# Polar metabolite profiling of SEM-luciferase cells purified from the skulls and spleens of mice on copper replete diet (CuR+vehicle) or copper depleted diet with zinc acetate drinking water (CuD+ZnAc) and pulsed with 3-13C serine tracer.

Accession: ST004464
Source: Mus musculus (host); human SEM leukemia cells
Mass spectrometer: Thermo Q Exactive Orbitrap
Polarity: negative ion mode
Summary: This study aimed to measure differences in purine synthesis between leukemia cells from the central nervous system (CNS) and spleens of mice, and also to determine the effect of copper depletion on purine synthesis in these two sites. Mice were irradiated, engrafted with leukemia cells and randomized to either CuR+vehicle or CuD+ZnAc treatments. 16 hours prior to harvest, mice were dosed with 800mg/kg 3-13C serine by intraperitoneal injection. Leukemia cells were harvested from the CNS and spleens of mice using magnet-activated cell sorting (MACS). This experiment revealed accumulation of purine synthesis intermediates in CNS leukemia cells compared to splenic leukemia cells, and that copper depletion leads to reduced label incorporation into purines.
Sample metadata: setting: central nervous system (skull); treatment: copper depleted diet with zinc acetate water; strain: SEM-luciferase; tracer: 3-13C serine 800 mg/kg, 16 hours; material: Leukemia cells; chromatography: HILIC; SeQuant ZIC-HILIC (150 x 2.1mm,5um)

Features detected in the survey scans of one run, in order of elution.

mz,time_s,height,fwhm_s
211.002,709,7.9e5,22
347.027,709,3.4e5,10
318.048,709,2.9e5,21
290.969,711,3.0e6,13
374.043,711,5.0e5,12
154.051,711,4.0e5,13
406.033,711,2.8e5,8
82.030,711,2.0e5,7
153.990,712,3.0e6,10
375.039,712,1.6e6,15
310.970,712,5.8e5,10
405.030,712,5.4e5,13
294.994,713,3.0e6,23
197.910,713,1.3e6,8
359.027,713,1.3e6,22
168.991,713,1.1e6,13
293.998,713,9.6e5,18
360.972,713,6.0e5,21
84.976,713,3.4e5,21
181.014,714,1.6e6,15
181.992,714,4.4e5,12
80.012,714,3.3e5,29
197.974,715,2.5e6,19
197.972,715,1.4e6,20
106.999,715,9.4e5,9
241.013,715,5.9e5,13
91.717,715,4.7e5,9
283.069,715,2.8e5,7
126.986,716,1.9e6,21
197.969,716,1.6e6,12
153.985,716,8.0e5,17
123.995,716,7.6e5,23
154.985,716,7.3e5,22
207.015,716,5.6e5,20
84.009,716,3.9e5,14
604.073,718,4.5e6,13
125.995,718,4.0e6,10
154.997,718,3.8e6,21
198.063,718,1.9e6,9
372.972,718,9.3e5,6
259.023,718,8.2e5,14
483.983,718,8.0e5,13
161.036,718,7.0e5,25
321.047,718,5.1e5,17
105.022,718,4.0e5,14
92.998,718,3.9e5,24
141.990,718,3.8e5,8
98.490,719,3.7e6,17
154.003,719,3.6e6,22
123.009,719,1.7e6,17
155.977,719,9.2e5,15
95.014,719,7.3e5,16
459.907,719,6.6e5,43
256.237,719,6.5e5,16
166.015,719,5.2e5,13
123.987,719,5.2e5,17
107.026,719,4.0e5,19
140.997,719,3.7e5,22
151.994,720,4.3e6,21
154.004,720,4.1e6,21
107.992,720,3.5e6,20
301.532,720,1.2e6,10
82.996,720,1.1e6,14
503.961,720,1.1e6,15
153.947,720,1.0e6,19
164.018,720,9.6e5,19
153.987,720,9.1e5,17
167.989,720,8.6e5,19
96.004,720,8.3e5,16
453.090,720,7.4e5,25
98.991,720,6.9e5,15
344.979,720,5.7e5,16
91.717,720,5.6e5,24
139.982,720,3.1e5,13
135.987,721,4.2e6,22
402.013,721,3.8e6,13
108.004,721,3.0e6,22
219.969,721,2.6e6,22
460.902,721,1.9e6,47
107.996,721,1.6e6,19
78.959,721,1.4e6,12
421.064,721,1.2e6,13
205.036,721,9.4e5,13
418.964,721,6.8e5,14
193.008,721,6.5e5,14
236.998,721,6.1e5,29
251.470,721,4.7e5,21
476.896,721,4.6e5,13
126.020,721,4.5e5,7
458.904,722,3.4e6,51
125.007,722,3.0e6,22
87.009,722,1.8e6,14
154.994,722,1.6e6,22
247.010,722,1.1e6,13
474.899,722,8.1e5,22
154.981,722,5.6e5,20
201.041,722,5.5e5,10
110.007,722,4.1e5,9
284.268,722,3.8e5,19
109.012,722,3.4e5,12
169.992,723,3.7e6,42
264.953,723,1.5e6,39
202.073,723,4.1e5,21
111.987,723,4.1e5,7
102.028,723,3.8e5,21
197.003,724,6.6e5,24
80.965,726,2.4e6,34
107.000,726,1.3e6,9
109.995,726,4.8e5,22
187.025,726,4.6e5,13
198.000,727,1.9e6,9
169.988,727,3.2e5,8
373.024,727,2.7e5,19
154.015,728,4.2e6,114
190.037,728,3.1e5,12
166.051,728,2.5e5,29
106.992,729,6.3e5,7
263.042,729,2.9e5,17
139.004,730,2.9e5,8
101.025,731,4.4e6,19
85.030,731,2.6e6,36
87.009,731,1.4e6,142
346.057,731,2.1e5,16
461.059,733,5.6e5,17
193.008,733,3.0e5,56
611.148,733,2.7e5,10
154.051,733,2.6e5,10
381.050,734,1.1e6,13
337.043,734,8.5e5,14
73.030,734,3.8e5,13
357.028,734,3.6e5,12
380.053,734,3.2e5,7
559.098,734,2.1e5,12
304.080,735,2.0e6,12
339.058,735,1.7e6,16
319.032,735,9.2e5,14
484.050,735,7.5e5,10
259.047,735,7.5e5,35
349.043,735,5.8e5,16
257.031,735,4.0e5,16
267.073,736,6.0e5,14
560.037,736,3.0e5,10
130.088,736,2.7e5,54
351.058,736,1.8e5,13
158.010,736,1.3e5,78
88.988,737,2.2e6,19
103.004,737,4.1e5,183
286.069,737,3.7e5,10
163.062,737,1.9e5,103
170.996,737,1.9e5,21
431.048,737,1.7e5,23
166.976,737,1.5e5,15
185.987,738,4.2e5,37
98.956,738,2.9e5,26
233.031,738,2.3e5,16
213.002,738,2.1e5,20
315.037,738,1.8e5,22
82.961,738,1.3e5,84
191.011,740,4.7e5,14
397.966,740,2.7e5,24
340.062,740,2.1e5,13
134.048,741,3.3e6,5
130.999,741,2.6e5,20
133.015,743,1.7e6,198
229.977,743,5.8e5,58
251.042,743,2.0e5,17
202.036,743,1.5e5,8
383.048,744,4.4e5,31
85.005,744,3.9e5,21
116.072,744,2.8e5,112
201.041,744,2.7e5,23
335.063,744,2.2e5,30
595.977,744,2.1e5,14
249.026,744,1.9e5,30
148.044,744,1.7e5,55
94.030,744,1.7e5,22
87.020,744,1.5e5,9
422.089,747,1.9e6,13
210.541,747,2.8e5,13
444.071,747,1.4e5,7
123.015,747,1.4e5,61
154.051,748,2.3e5,58
125.900,749,1.5e5,16
197.980,750,5.1e5,16
392.049,751,3.3e5,21
385.064,751,2.5e5,10
297.084,751,1.6e5,8
114.056,752,1.4e6,55
426.939,752,6.0e5,44
97.030,752,2.2e5,30
172.026,754,2.8e6,29
169.015,754,6.0e5,24
341.074,754,4.0e5,17
356.027,754,1.9e5,27
298.157,754,1.6e5,93
291.037,754,1.6e5,54
506.993,754,1.3e5,27
189.125,755,3.4e5,17
200.009,755,1.7e5,45
312.037,756,1.5e6,20
125.900,756,2.7e5,17
235.047,756,1.6e5,31
158.994,756,1.5e5,17
134.048,757,3.6e6,6
125.025,757,1.8e6,30
427.055,757,1.3e6,17
315.996,757,4.9e5,16
142.028,757,1.7e5,27
146.994,757,1.5e5,12
428.934,757,1.4e5,20
276.988,757,1.3e5,94
388.946,758,1.3e6,26
261.026,758,3.7e5,26
131.083,759,8.7e5,23
197.984,759,7.9e5,6
220.506,759,3.0e5,14
313.041,759,1.8e5,23
543.969,761,1.3e6,15
426.059,761,3.0e5,17
353.038,761,2.0e5,8
193.036,761,1.8e5,41
362.053,762,8.7e5,17
323.063,762,3.2e5,15
512.957,762,2.6e5,12
442.019,763,3.1e6,16
254.992,763,6.9e5,13
271.473,763,4.1e5,13
293.016,763,2.6e5,23
118.987,763,2.1e5,20
318.893,763,1.7e5,23
641.940,763,1.6e5,13
559.942,763,1.6e5,14
229.013,763,1.5e5,28
467.051,763,1.3e5,12
337.043,764,2.6e6,15
321.047,764,3.8e5,22
386.035,764,2.2e5,17
490.876,764,1.9e5,29
565.951,764,1.6e5,19
229.959,765,4.3e6,27
134.048,765,3.4e6,12
185.969,765,5.6e5,27
361.043,765,4.1e5,17
170.046,765,1.4e5,89
112.988,766,7.9e5,71
248.024,766,5.9e5,14
204.034,766,4.0e5,15
391.034,766,3.7e5,44
138.969,766,3.3e5,26
164.072,766,2.8e5,71
126.056,766,2.0e5,27
176.936,766,1.7e5,54
387.059,766,1.5e5,22
579.030,768,2.6e6,14
515.091,768,2.4e5,27
408.048,768,1.6e5,36
157.087,768,1.4e5,70
237.008,768,1.3e5,10
451.075,769,3.3e5,27
601.011,769,2.1e5,9
191.029,769,1.6e5,23
111.009,771,3.5e6,49
100.986,771,8.4e5,405
125.900,771,2.7e5,15
396.972,771,2.0e5,13
327.858,771,1.6e5,21
198.001,771,1.5e5,15
199.008,772,8.8e5,74
349.032,772,5.3e5,20
185.010,772,2.1e5,30
337.332,772,1.4e5,49
349.043,773,5.3e5,22
231.052,773,2.3e5,27
289.011,773,2.0e5,15
191.029,773,1.8e5,18
101.025,775,4.4e6,19
285.026,775,3.0e5,25
369.009,775,1.5e5,11
159.030,776,5.1e5,56
348.030,777,2.2e6,20
313.999,777,2.0e5,13
245.031,778,2.7e6,15
303.037,778,5.3e5,23
231.015,778,3.4e5,19
143.977,778,2.7e5,14
201.041,778,1.5e5,89
187.967,779,4.8e5,15
293.998,779,1.4e5,64
313.005,780,4.7e5,56
305.064,780,2.9e5,19
118.999,780,1.8e5,84
301.021,780,1.7e5,34
229.036,780,1.4e5,30
219.015,782,2.7e5,23
277.057,782,2.2e5,66
533.080,782,1.8e5,23
142.999,783,1.5e6,33
157.015,783,7.7e5,101
112.988,783,6.0e5,7
124.988,784,5.5e5,15
265.057,784,1.3e5,15
226.030,785,1.8e6,13
215.998,785,2.7e5,16
475.050,785,2.4e5,12
453.068,786,2.6e6,12
265.021,786,3.2e5,46
140.983,786,1.4e5,28
101.025,787,4.5e6,28
80.965,787,1.9e6,22
297.884,789,5.3e5,49
177.029,789,4.5e5,42
127.898,789,1.6e5,57
191.013,789,1.6e5,19
122.968,789,1.5e5,62
134.048,790,3.3e6,57
361.043,791,3.4e5,18
217.036,791,2.6e5,101
591.086,792,1.5e5,21
390.037,794,1.4e5,16
197.997,796,2.6e5,12
125.901,797,2.7e5,23
370.957,797,1.7e5,18
162.961,797,1.4e5,39
115.004,798,2.1e6,90
295.886,798,7.2e5,49
367.054,798,6.9e5,40
129.031,798,5.6e5,84
124.008,798,2.4e5,6
351.058,798,1.9e5,23
238.021,798,1.5e5,22
373.024,798,1.5e5,21
96.970,799,2.9e6,25
365.038,799,1.9e5,20
146.018,799,1.5e5,46
231.948,801,3.2e5,19
254.016,803,4.0e5,30
226.997,803,2.9e5,32
80.965,804,1.7e6,15
154.948,804,2.3e5,35
288.951,804,1.5e5,37
419.048,806,4.6e5,21
319.032,806,3.4e5,26
129.020,807,4.6e6,9
89.025,807,1.2e6,162
373.043,807,2.5e5,19
125.901,807,2.2e5,15
390.983,808,1.7e5,47
715.946,810,1.5e5,19
110.025,811,2.7e6,7
337.043,812,1.8e6,13
145.099,812,1.0e6,5
257.031,812,4.3e5,23
396.972,812,1.7e5,6
239.020,812,1.4e5,22
197.996,813,2.2e5,21
91.030,813,1.6e5,12
716.039,813,1.5e5,6
173.065,813,1.4e5,14
418.031,814,1.0e6,15
258.063,814,2.7e5,12
329.994,814,2.6e5,9
502.015,814,2.5e5,15
479.070,814,2.5e5,30
328.050,814,1.8e5,10
101.025,815,3.9e6,7
110.025,815,3.5e6,12
663.118,815,1.6e6,12
641.136,815,1.0e6,9
685.101,815,5.3e5,15
137.533,815,4.3e5,13
679.093,815,2.1e5,10
213.065,815,2.0e5,14
150.523,815,1.8e5,7
147.050,815,1.8e5,13
209.010,815,1.7e5,22
198.041,815,1.6e5,14
342.046,817,4.0e6,16
172.062,817,1.8e6,13
284.042,817,9.9e5,13
196.062,817,7.8e5,14
80.017,817,2.3e5,12
423.041,817,2.0e5,13
203.020,817,1.9e5,16
707.083,817,1.9e5,15
380.031,817,1.6e5,6
289.021,818,4.4e6,16
129.020,818,4.4e6,8
128.528,818,1.1e6,12
275.042,818,1.1e6,19
424.038,818,7.2e5,14
227.020,818,4.3e5,16
197.010,818,3.1e5,17
154.051,818,2.5e5,36
128.072,818,1.4e5,12
461.059,818,1.4e5,26
358.020,819,4.4e5,15
440.011,819,3.4e5,19
245.031,819,2.8e5,19
197.978,819,2.4e5,20
533.079,819,1.7e5,17
